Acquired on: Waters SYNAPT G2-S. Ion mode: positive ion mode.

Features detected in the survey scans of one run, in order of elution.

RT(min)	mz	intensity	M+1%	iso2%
4.95	90.977	1.2e2	-	-
4.95	95.973	2.2e2	-	-
4.95	262.856	2.2e2	-	-
4.95	279.862	2.1e2	-	-
4.96	152.979	1.0e2	-	-
4.96	194.118	3.2e2	-	-
4.96	170.977	2.4e2	-	-
4.96	136.111	1.9e2	-	-
4.96	213.887	1.6e2	-	-
4.96	413.259	1.1e2	-	-
4.96	115.006	1.1e2	-	-
4.97	201.886	2.5e2	-	-
4.97	303.879	1.1e2	-	-
4.97	125.107	1.0e2	-	-
4.98	208.943	1.8e2	-	-
4.98	233.076	1.7e2	-	-
4.98	149.022	1.6e2	-	-
4.98	89.071	8.2e1	-	-
4.98	142.965	3.1e2	-	-
4.98	187.093	1.3e2	-	-
4.98	187.001	1.1e2	-	-
4.98	348.072	7.1e1	-	-
4.99	114.967	3.3e2	-	-
4.99	112.969	2.8e2	-	-
4.99	140.067	1.4e2	-	-
4.99	140.964	1.3e2	-	-
4.99	55.934	1.2e2	-	-
4.99	289.901	1.0e2	-	-
4.99	428.033	9.6e1	-	-
4.99	177.957	9.5e1	-	-
5.00	218.106	2.4e2	-	-
5.00	197.128	2.3e2	-	-
5.00	139.964	2.1e2	-	-
5.00	152.057	1.7e2	-	-
5.00	181.107	9.8e1	-	-
5.00	201.863	7.3e1	-	-
5.00	158.960	2.1e2	-	-
5.00	140.993	1.2e2	-	-
5.00	357.843	8.8e1	-	-
5.00	216.101	8.7e1	-	-
5.01	141.985	1.9e2	-	-
5.01	138.988	1.7e2	-	-
5.01	136.921	1.5e2	-	-
5.01	158.001	1.2e2	-	-
5.02	99.969	2.3e2	-	-
5.02	138.972	2.1e2	-	-
5.02	161.096	1.6e2	-	-
5.02	109.969	1.4e2	-	-
5.02	179.916	1.1e2	-	-
5.03	127.978	2.8e2	-	-
5.03	141.003	9.7e1	-	-
5.06	307.858	2.2e2	-	-
5.06	173.048	1.7e2	-	-
5.06	140.961	1.6e2	-	-
5.06	141.000	1.5e2	-	-
5.07	131.929	1.6e2	-	-
5.07	179.063	1.4e2	-	-
5.08	214.916	4.3e2	-	-
5.08	94.966	2.6e2	-	-
5.08	143.959	1.3e2	-	-
5.08	158.087	1.3e2	-	-
5.08	132.005	7.6e1	-	-
5.08	194.116	2.9e2	-	-
5.08	213.887	1.9e2	-	-
5.08	247.891	1.8e2	-	-
5.08	225.909	1.7e2	-	-
5.08	115.962	1.6e2	-	-
5.08	199.181	1.4e2	-	-
5.08	163.038	1.0e2	-	-
5.08	191.917	8.2e1	-	-
5.09	156.043	2.1e2	-	-
5.09	189.022	1.6e2	-	-
5.09	141.935	1.5e2	-	-
5.09	158.096	1.2e2	-	-
5.09	130.066	1.1e2	-	-
5.09	110.976	7.0e1	-	-
5.10	130.966	2.8e2	-	-
5.10	117.935	1.9e2	-	-
5.10	138.966	1.3e2	-	-
5.10	92.967	1.2e2	-	-
5.10	191.935	1.1e2	-	-
5.10	269.910	8.4e1	-	-
5.10	218.926	2.8e2	-	-
5.10	217.858	1.8e2	-	-
5.10	101.940	1.8e2	-	-
5.10	145.035	1.5e2	-	-
5.10	111.969	1.4e2	-	-
5.10	122.059	1.1e2	-	-
5.10	166.958	1.5e2	-	-
5.10	105.955	6.8e1	-	-
5.12	258.885	2.4e2	-	-
5.12	222.958	2.1e2	-	-
5.12	101.964	1.4e2	-	-
5.12	223.904	8.1e1	-	-
5.12	173.079	3.0e2	-	-
5.12	241.883	2.2e2	-	-
5.12	392.810	1.9e2	-	-
5.12	152.056	1.6e2	-	-
5.12	124.955	1.6e2	-	-
5.13	167.916	1.3e2	-	-
5.13	168.954	1.1e2	-	-
5.14	125.986	2.6e2	-	-
5.14	413.264	1.9e2	-	-
5.14	249.886	9.2e1	-	-
5.14	140.967	8.8e1	-	-
5.14	301.075	2.4e2	-	-
5.14	279.864	2.0e2	-	-
5.14	233.077	1.7e2	-	-
5.14	100.933	1.7e2	-	-
5.14	161.094	8.5e1	-	-
5.15	396.538	1.3e2	-	-
5.15	139.963	1.5e2	-	-
5.15	197.128	1.3e2	-	-
5.15	93.974	1.1e2	-	-
5.15	319.950	1.1e2	-	-
5.15	187.126	1.1e2	-	-
5.16	236.938	3.1e2	-	-
5.16	124.956	3.0e2	-	-
5.16	118.086	2.5e2	-	-
5.16	188.937	8.5e1	-	-
5.17	209.927	4.2e2	-	-
5.17	97.961	1.9e2	-	-
5.17	348.068	1.8e2	-	-
5.18	142.964	3.1e2	-	-
5.18	111.968	2.3e2	-	-
5.18	223.906	1.8e2	-	-
5.18	111.092	1.4e2	-	-
5.18	215.901	1.1e2	-	-
5.18	195.122	1.1e2	-	-
5.18	194.937	9.7e1	-	-
5.18	126.987	9.4e1	-	-
5.19	192.940	1.9e2	-	-
5.19	133.085	1.2e2	-	-
5.19	179.918	1.1e2	-	-
5.20	142.968	2.6e2	-	-
5.20	193.929	2.3e2	-	-
5.20	158.088	1.8e2	-	-
5.21	156.041	3.6e2	-	-
5.21	94.965	2.8e2	-	-
5.21	246.860	2.6e2	-	-
5.21	182.962	2.6e2	-	-
5.21	230.886	2.2e2	-	-
5.21	115.978	1.7e2	-	-
5.21	217.858	1.2e2	-	-
5.21	248.862	9.6e1	-	-
5.21	191.143	9.1e1	-	-
5.22	115.964	1.7e2	-	-
5.22	347.816	1.2e2	-	-
5.23	191.940	3.6e2	-	-
5.23	138.987	1.8e2	-	-
5.23	131.928	1.6e2	-	-
5.23	92.967	1.2e2	-	-
5.23	142.958	8.8e1	-	-
5.24	98.971	2.5e2	-	-
5.24	140.995	2.1e2	-	-
5.24	136.111	1.3e2	-	-
5.24	348.885	1.1e2	-	-
5.24	156.890	1.0e2	-	-
5.27	127.979	2.5e2	-	-
5.27	138.962	1.0e2	-	-
5.27	97.991	8.3e1	-	-
5.28	141.983	4.0e2	-	-
5.28	192.950	2.7e2	-	-
5.28	140.068	1.8e2	-	-
5.28	98.985	1.6e2	-	-
5.30	161.011	2.3e2	-	-
5.30	181.985	1.5e2	-	-
5.30	413.266	1.2e2	-	-
5.30	144.981	1.1e2	-	-
5.30	89.071	6.3e1	-	-
5.31	167.917	2.2e2	-	-
5.31	183.112	2.0e2	-	-
5.31	55.934	1.1e2	-	-
5.31	290.854	1.1e2	-	-
5.32	103.955	1.8e2	-	-
5.32	218.869	1.5e2	-	-
5.32	231.120	8.9e1	-	-
5.32	279.863	2.7e2	-	-
5.32	277.102	2.2e2	-	-
5.32	187.094	1.6e2	-	-
5.32	309.934	1.2e2	-	-
5.32	170.927	6.8e1	-	-
5.33	114.091	2.6e2	-	-
5.33	272.876	1.7e2	-	-
5.34	190.934	3.6e2	-	-
5.34	170.978	3.0e2	-	-
5.34	181.934	2.7e2	-	-
5.34	143.959	2.0e2	-	-
5.34	184.993	1.4e2	-	-
5.35	104.008	4.2e2	-	-
5.35	347.814	2.8e2	-	-
5.35	191.143	1.4e2	-	-
5.35	348.071	8.7e1	-	-
5.35	179.940	7.9e1	-	-
5.35	114.966	1.8e2	-	-
5.35	247.890	1.6e2	-	-
5.35	92.966	1.4e2	-	-
5.36	209.924	2.1e2	-	-
5.36	199.180	2.0e2	-	-
5.36	118.086	1.8e2	-	-
5.36	195.119	1.5e2	-	-
5.36	189.935	9.8e1	-	-
5.37	268.909	4.7e2	-	-
5.37	152.056	2.4e2	-	-
5.37	112.051	1.2e2	-	-
5.38	184.885	2.6e2	-	-
5.38	166.959	2.4e2	-	-
5.38	130.006	9.9e1	-	-
5.39	172.976	2.3e2	-	-
5.39	141.000	2.2e2	-	-
5.39	246.861	1.7e2	-	-
5.39	134.942	1.3e2	-	-
5.39	225.110	9.9e1	-	-
5.39	90.976	9.9e1	-	-
5.40	181.931	4.2e2	-	-
5.40	321.150	9.3e1	-	-
5.41	124.956	2.2e2	-	-
5.41	142.961	1.9e2	-	-
5.41	262.857	1.3e2	-	-
5.42	136.061	4.4e2	-	-
5.42	151.922	3.4e2	-	-
5.42	222.959	2.4e2	-	-
5.42	187.094	1.7e2	-	-
5.42	117.934	1.7e2	-	-
5.42	136.112	1.4e2	-	-
5.42	218.106	1.1e2	-	-
5.43	102.013	3.2e2	-	-
5.43	239.147	3.1e2	-	-
5.43	152.903	1.1e2	-	-
5.43	217.859	1.6e2	-	-
5.43	225.107	1.2e2	-	-
5.43	167.919	1.1e2	-	-
5.43	196.002	9.9e1	-	-
5.43	163.039	8.5e1	-	-
5.44	218.926	1.8e2	-	-
5.44	140.968	1.4e2	-	-
5.44	161.097	9.8e1	-	-
5.45	131.929	1.7e2	-	-
5.45	261.908	1.3e2	-	-
5.45	291.861	5.6e1	-	-
5.48	114.962	1.4e2	-	-
5.48	236.935	1.3e2	-	-
5.49	173.077	3.4e2	-	-
5.49	410.023	1.4e2	-	-
5.49	250.901	1.3e2	-	-
5.49	209.979	1.3e2	-	-
5.49	220.934	6.7e1	-	-
5.50	101.939	2.4e2	-	-
5.50	348.068	1.6e2	-	-
5.50	141.934	1.3e2	-	-
5.50	331.844	5.4e1	-	-
5.53	275.885	2.2e2	-	-
5.53	90.977	1.4e2	-	-
5.54	428.034	2.0e2	-	-
5.54	247.895	1.1e2	-	-
5.54	105.033	1.0e2	-	-
5.55	116.975	2.6e2	-	-
5.55	111.968	2.2e2	-	-
5.55	101.941	1.4e2	-	-
5.55	213.889	1.2e2	-	-
5.56	138.990	2.0e2	-	-
5.56	429.242	1.2e2	-	-
5.57	102.013	4.0e2	-	-
5.57	127.978	3.6e2	-	-
5.57	236.936	2.7e2	-	-
5.57	166.957	1.7e2	-	-
5.57	138.986	1.5e2	-	-
5.57	218.930	1.4e2	-	-
5.57	192.932	9.4e1	-	-
5.57	133.082	8.8e1	-	-
5.57	109.969	7.6e1	-	-
5.58	218.867	2.1e2	-	-
5.58	215.088	2.0e2	-	-
5.59	230.889	3.6e2	-	-
5.59	172.976	2.3e2	-	-
5.59	138.972	2.2e2	-	-
5.59	140.965	1.8e2	-	-
5.59	250.950	1.6e2	-	-
5.59	118.085	1.3e2	-	-
5.59	245.097	1.2e2	-	-
5.60	98.972	2.6e2	-	-
5.60	167.916	2.2e2	-	-
5.61	209.929	1.5e2	-	-
5.61	223.907	1.3e2	-	-
5.61	196.912	1.3e2	-	-
5.62	219.055	3.6e2	-	-
5.62	145.035	2.1e2	-	-
5.62	144.982	1.8e2	-	-
5.62	100.932	1.4e2	-	-
5.62	201.864	1.2e2	-	-
5.62	429.990	7.7e1	-	-
5.63	144.080	3.2e2	-	-
5.63	151.923	2.7e2	-	-
5.63	197.128	2.0e2	-	-
5.63	135.991	2.0e2	-	-
5.63	192.939	1.6e2	-	-
5.63	89.060	1.0e2	-	-
5.63	136.921	9.8e1	-	-
5.63	305.155	4.4e2	-	-
5.63	114.970	3.5e2	-	-
5.63	194.117	3.0e2	-	-
5.63	161.011	2.6e2	-	-
5.63	225.109	1.9e2	-	-
5.63	90.977	1.2e2	-	-
5.63	122.963	1.0e2	-	-
5.63	158.002	9.1e1	-	-
5.64	268.905	3.3e2	-	-
5.64	309.934	1.9e2	-	-
5.64	179.064	1.9e2	-	-
5.64	215.092	1.6e2	-	-
5.64	219.894	1.1e2	-	-
5.65	283.176	2.9e2	-	-
5.66	124.956	2.7e2	-	-
5.66	217.858	1.5e2	-	-
5.66	130.007	1.4e2	-	-
5.69	55.935	2.0e2	-	-
5.69	141.002	1.4e2	-	-
5.69	189.938	1.0e2	-	-
5.70	171.149	2.7e2	-	-
5.70	247.891	2.2e2	-	-
5.71	95.973	2.4e2	-	-
5.71	239.147	1.7e2	-	-
5.71	194.936	1.3e2	-	-
5.71	279.858	9.3e1	-	-
5.71	137.066	9.0e1	-	-
5.71	396.541	8.5e1	-	-
5.72	219.899	1.4e2	-	-
5.72	136.110	8.2e1	-	-
5.73	133.086	1.5e2	-	-
5.73	317.047	1.3e2	-	-
5.73	102.954	1.2e2	-	-
5.73	101.965	9.9e1	-	-
5.73	170.979	9.6e1	-	-
5.74	114.091	3.2e2	-	-
5.74	209.929	2.5e2	-	-
5.75	142.966	4.2e2	-	-
5.75	138.991	2.3e2	-	-
5.75	196.002	1.1e2	-	-
5.75	199.178	5.8e1	-	-
5.76	222.959	1.8e2	-	-
5.76	143.959	1.2e2	-	-
5.77	137.964	3.8e2	-	-
5.77	177.125	2.0e2	-	-
5.77	213.888	1.1e2	-	-
5.77	246.860	2.9e2	-	-
5.77	163.038	1.2e2	-	-
5.78	307.858	2.0e2	-	-
5.78	152.056	1.5e2	-	-
5.78	140.962	1.1e2	-	-
5.79	231.119	3.8e2	-	-
5.79	114.966	3.0e2	-	-
5.79	241.883	3.0e2	-	-
5.79	171.150	2.0e2	-	-
5.80	97.961	1.8e2	-	-
5.80	411.022	1.8e2	-	-
5.80	100.933	1.7e2	-	-
5.80	201.110	1.6e2	-	-
5.80	429.236	1.1e2	-	-
5.80	156.963	7.3e1	-	-
5.81	140.995	1.0e2	-	-
5.82	104.009	4.1e2	-	-
5.82	193.915	1.7e2	-	-
5.82	192.939	1.3e2	-	-
5.83	214.916	3.4e2	-	-
5.83	218.926	2.5e2	-	-
5.83	225.911	1.6e2	-	-
5.83	170.095	1.1e2	-	-
5.84	173.078	4.6e2	-	-
5.84	125.986	3.1e2	-	-
5.84	201.886	2.9e2	-	-
5.84	236.938	2.4e2	-	-
5.84	130.159	1.4e2	-	-
5.84	110.008	1.2e2	-	-
5.84	156.889	1.2e2	-	-
5.84	348.886	1.2e2	-	-
5.85	191.936	1.8e2	-	-
5.85	348.068	1.6e2	-	-
5.85	261.129	3.3e2	-	-
5.85	140.068	2.6e2	-	-
5.85	140.968	1.2e2	-	-
5.86	158.961	2.7e2	-	-
5.86	98.986	2.0e2	-	-
5.86	89.060	1.5e2	-	-
5.87	131.929	2.0e2	-	-
5.87	250.953	1.6e2	-	-
5.87	247.887	1.4e2	-	-
5.90	131.950	3.3e2	-	-
5.90	182.960	3.0e2	-	-
5.90	139.963	1.2e2	-	-
5.91	208.943	3.0e2	-	-
5.91	194.119	2.5e2	-	-
5.91	172.978	2.4e2	-	-
5.91	371.031	2.2e2	-	-
5.91	201.109	1.8e2	-	-
5.92	114.971	2.7e2	-	-
5.92	55.934	9.7e1	-	-
5.92	101.964	9.1e1	-	-
5.93	268.909	3.8e2	-	-
5.93	218.927	2.6e2	-	-
5.93	118.086	2.2e2	-	-
